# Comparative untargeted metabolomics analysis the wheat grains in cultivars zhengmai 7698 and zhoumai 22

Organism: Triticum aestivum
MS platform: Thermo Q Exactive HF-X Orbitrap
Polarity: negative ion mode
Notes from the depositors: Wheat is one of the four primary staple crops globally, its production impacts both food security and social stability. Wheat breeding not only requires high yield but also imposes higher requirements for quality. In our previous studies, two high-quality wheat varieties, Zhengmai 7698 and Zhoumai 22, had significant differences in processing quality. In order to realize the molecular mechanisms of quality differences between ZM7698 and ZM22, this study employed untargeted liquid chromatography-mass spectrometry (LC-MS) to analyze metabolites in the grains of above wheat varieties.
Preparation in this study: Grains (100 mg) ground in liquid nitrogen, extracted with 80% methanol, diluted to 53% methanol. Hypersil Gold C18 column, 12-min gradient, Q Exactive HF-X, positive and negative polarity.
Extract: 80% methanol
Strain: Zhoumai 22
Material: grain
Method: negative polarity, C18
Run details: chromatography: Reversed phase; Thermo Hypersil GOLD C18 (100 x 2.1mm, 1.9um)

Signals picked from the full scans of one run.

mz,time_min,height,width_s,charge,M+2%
462.9640,7.08,6.9e6,4,1,-
498.2900,7.08,4.2e6,5,1,-
269.1314,7.08,1.6e6,4,-,-
243.1965,7.10,3.6e6,5,-,-
439.2107,7.10,1.5e6,5,-,-
417.2287,7.11,4.6e6,5,1,-
264.9906,7.11,2.5e6,5,-,-
537.2721,7.11,2.4e6,5,1,-
396.2428,7.11,2.1e6,4,-,-
293.1761,7.13,3.8e6,4,1,-
371.2917,7.14,2.1e6,5,-,-
353.2335,7.15,2.0e6,8,1,-
447.1984,7.17,3.6e6,5,1,-
293.2124,7.17,2.3e6,7,1,-
325.2385,7.18,1.6e6,8,-,-
288.0855,7.19,3.2e6,4,-,-
356.0729,7.19,2.1e6,4,-,-
277.1809,7.19,2.1e6,5,-,-
335.2207,7.20,8.3e6,4,1,-
517.2010,7.20,6.7e6,4,1,-
585.1889,7.20,4.0e6,4,1,-
183.1384,7.20,3.5e6,4,-,-
397.1908,7.20,2.8e6,4,1,-
653.1764,7.20,2.1e6,4,1,-
282.9812,7.20,1.4e6,5,-,-
413.2548,7.20,1.4e6,5,-,-
721.1640,7.20,1.3e6,4,-,-
295.2279,7.21,3.8e6,5,1,-
287.2229,7.21,1.7e6,14,-,-
371.1972,7.21,1.7e6,4,-,-
185.0777,7.22,1.5e6,4,-,-
277.1445,7.24,2.6e6,5,1,-
407.2805,7.25,2.7e6,5,1,-
365.2698,7.26,5.1e6,5,1,-
596.3211,7.26,2.6e6,5,1,-
449.2314,7.26,2.1e6,7,1,-
580.3262,7.28,3.0e6,6,1,-
201.1128,7.29,2.8e6,5,-,-
355.1189,7.30,1.6e6,4,-,-
112.9871,7.30,1.4e6,3,-,-
247.1703,7.31,3.0e6,4,1,-
289.1811,7.31,1.4e6,10,-,-
271.1917,7.33,5.1e6,4,1,12
293.1732,7.33,3.2e6,4,1,-
356.2444,7.33,1.5e6,6,-,-
347.2593,7.34,1.6e6,4,-,-
164.9265,7.34,1.5e6,127,-,-
283.1916,7.36,1.5e6,4,-,-
215.1650,7.37,8.6e6,4,1,-
283.1529,7.37,5.3e6,4,1,-
447.3121,7.38,1.5e6,4,1,-
389.2813,7.39,2.1e6,4,1,-
267.1967,7.41,3.8e6,5,1,-
383.2420,7.41,1.8e6,5,1,-
341.2699,7.41,1.7e6,4,1,-
315.2541,7.42,6.9e6,8,1,-
381.2649,7.42,1.6e6,4,-,-
257.2122,7.44,1.5e6,5,-,-
309.2073,7.44,4.4e6,8,-,-
175.9587,7.44,1.6e6,135,-,-
468.9704,7.45,4.6e6,5,1,-
487.3068,7.45,2.2e6,18,1,-
512.9604,7.45,1.9e6,5,-,-
377.1944,7.45,1.4e6,9,-,-
403.2970,7.46,1.3e6,4,1,-
643.1731,7.48,4.0e6,5,1,-
475.2703,7.48,3.2e6,5,1,-
597.1674,7.48,2.9e6,7,1,-
733.1428,7.48,2.3e6,5,1,-
431.2651,7.48,2.1e6,4,1,-
801.1302,7.48,1.5e6,5,1,-
415.2703,7.49,3.6e6,6,1,17
665.1551,7.49,2.8e6,6,1,-
373.0451,7.49,2.2e6,4,1,17
569.1682,7.49,1.5e6,6,1,-
347.2228,7.50,5.2e6,4,1,-
337.1998,7.50,2.6e6,5,1,-
497.1746,7.53,3.6e6,6,1,-
429.1871,7.54,5.6e6,5,1,-
565.1618,7.54,2.6e6,6,1,-
633.1494,7.54,1.6e6,5,1,-
275.2018,7.55,7.0e6,7,1,-
235.1702,7.55,2.5e6,4,-,-
556.3259,7.57,6.5e6,5,1,-
496.3050,7.57,3.1e6,5,1,-
306.2076,7.57,1.7e6,5,-,-
363.2158,7.58,3.2e6,4,1,-
256.1919,7.61,2.2e6,4,1,-
362.2915,7.62,1.4e6,4,-,-
243.1965,7.64,4.0e6,4,1,-
311.1843,7.64,1.4e6,5,-,-
419.2571,7.64,1.3e6,12,1,-
383.2418,7.65,4.2e6,4,1,-
295.1916,7.65,2.4e6,5,1,-
215.1649,7.65,1.4e6,5,-,-
358.2601,7.67,1.8e6,8,-,-
199.1335,7.67,1.4e6,5,-,-
287.2230,7.67,1.3e6,9,-,-
399.2181,7.68,1.6e6,4,1,-
165.0401,7.70,9.1e6,5,1,7
285.2073,7.70,3.7e6,5,1,-
149.0087,7.70,3.6e6,5,-,-
307.1895,7.70,2.1e6,5,-,-
310.9312,7.71,9.8e6,150,-,-
160.9760,7.71,8.1e6,165,-,-
297.2072,7.72,1.3e6,5,-,-
158.9777,7.73,3.5e6,183,-,-
304.9142,7.75,1.9e6,128,-,-
115.9196,7.78,3.0e6,57,-,-
497.1750,7.79,1.8e6,12,-,-
429.1872,7.80,2.7e6,5,1,-
391.2704,7.80,1.7e6,4,1,-
565.1624,7.80,1.5e6,6,1,-
339.2153,7.82,8.8e6,7,1,-
272.2313,7.82,5.2e6,8,-,-
397.1386,7.82,3.2e6,8,1,-
407.2032,7.82,2.0e6,8,-,-
475.1908,7.82,1.4e6,7,-,-
315.1581,7.83,1.4e6,5,-,-
449.2522,7.83,1.3e6,9,-,-
381.2647,7.84,9.3e6,9,1,-
295.1917,7.84,4.8e6,5,1,-
315.1944,7.84,3.9e6,9,1,-
447.1978,7.84,3.0e6,5,1,-
317.1734,7.84,2.7e6,5,1,-
515.1852,7.84,1.7e6,4,1,-
363.2533,7.84,1.5e6,5,1,-
311.2229,7.85,6.6e6,5,1,-
518.9673,7.86,2.9e6,4,-,-
489.2860,7.86,1.5e6,3,-,-
562.9570,7.86,1.3e6,5,-,-
567.1779,7.87,8.8e6,5,1,-
613.4453,7.87,5.0e6,4,1,9
317.2098,7.87,4.5e6,5,1,-
703.1531,7.87,3.2e6,5,1,-
353.1865,7.87,2.8e6,5,-,-
681.4328,7.87,2.2e6,4,1,-
195.1384,7.87,2.0e6,5,-,-
493.1738,7.87,2.0e6,5,1,-
561.1608,7.87,1.9e6,5,1,-
629.1485,7.87,1.8e6,4,1,-
749.4203,7.87,1.4e6,4,-,-
379.1802,7.88,5.3e6,5,1,-
635.1654,7.88,4.3e6,5,1,-
771.1405,7.88,2.1e6,6,1,-
425.1859,7.88,1.9e6,6,1,-
839.1279,7.88,1.7e6,5,1,-
399.2175,7.89,1.7e6,6,-,-
499.2315,7.89,1.5e6,5,-,-
171.1018,7.89,1.4e6,5,-,-
431.2435,7.90,4.3e6,5,1,-
475.3428,7.90,2.4e6,12,-,-
276.1601,7.90,2.0e6,5,-,-
299.2224,7.91,1.8e6,5,-,-
221.1156,7.91,1.6e6,5,-,-
583.3654,7.92,5.8e6,4,1,-
295.2191,7.92,3.2e6,7,-,-
651.3527,7.92,2.8e6,3,1,-
741.5281,7.92,2.7e6,46,-,-
581.3494,7.92,1.9e6,3,-,-
719.3407,7.92,1.7e6,4,-,-
787.3284,7.92,1.4e6,3,-,-
559.3644,7.92,1.3e6,3,-,-
199.1334,7.93,2.5e6,4,-,-
858.5210,7.93,2.4e6,22,-,-
221.7063,7.93,2.3e6,5,-,-
803.5646,7.93,1.5e6,86,-,-
399.1129,7.93,1.4e6,5,-,-
877.0345,7.93,1.4e6,6,-,-
849.5135,7.94,7.3e6,15,1,17
463.0933,7.94,5.2e6,5,1,-
621.2725,7.94,5.2e6,3,1,-
689.2600,7.94,4.4e6,3,1,-
741.0608,7.94,4.0e6,6,1,-
265.3749,7.94,3.1e6,3,-,-
757.2477,7.94,3.1e6,4,1,-
264.9247,7.94,2.8e6,5,-,-
319.2275,7.94,2.5e6,5,-,-
714.5532,7.94,2.0e6,27,-,-
605.0854,7.94,9.9e6,6,1,7
297.1527,7.94,7.6e6,8,1,-
673.0731,7.94,6.6e6,6,1,10
323.1066,7.94,5.2e6,5,1,30
531.0808,7.94,4.8e6,5,1,-
833.5197,7.94,3.5e6,85,1,-
599.0686,7.94,3.5e6,5,-,-
809.0480,7.94,2.8e6,5,1,-
825.2356,7.94,2.2e6,3,-,-
343.2276,7.94,1.9e6,6,-,-
377.1616,7.94,1.9e6,5,-,-
735.0438,7.94,1.6e6,5,-,-
740.5247,7.95,5.5e6,28,-,-
857.5194,7.95,4.9e6,52,-,-
802.5612,7.95,2.9e6,90,-,-
146.9966,7.95,2.8e6,164,-,-
667.0568,7.95,2.5e6,6,-,-
221.7013,7.95,1.8e6,8,-,-
747.5116,7.96,3.1e6,90,-,-
265.2221,7.96,3.1e6,5,-,-
265.2335,7.97,1.6e6,3,-,-
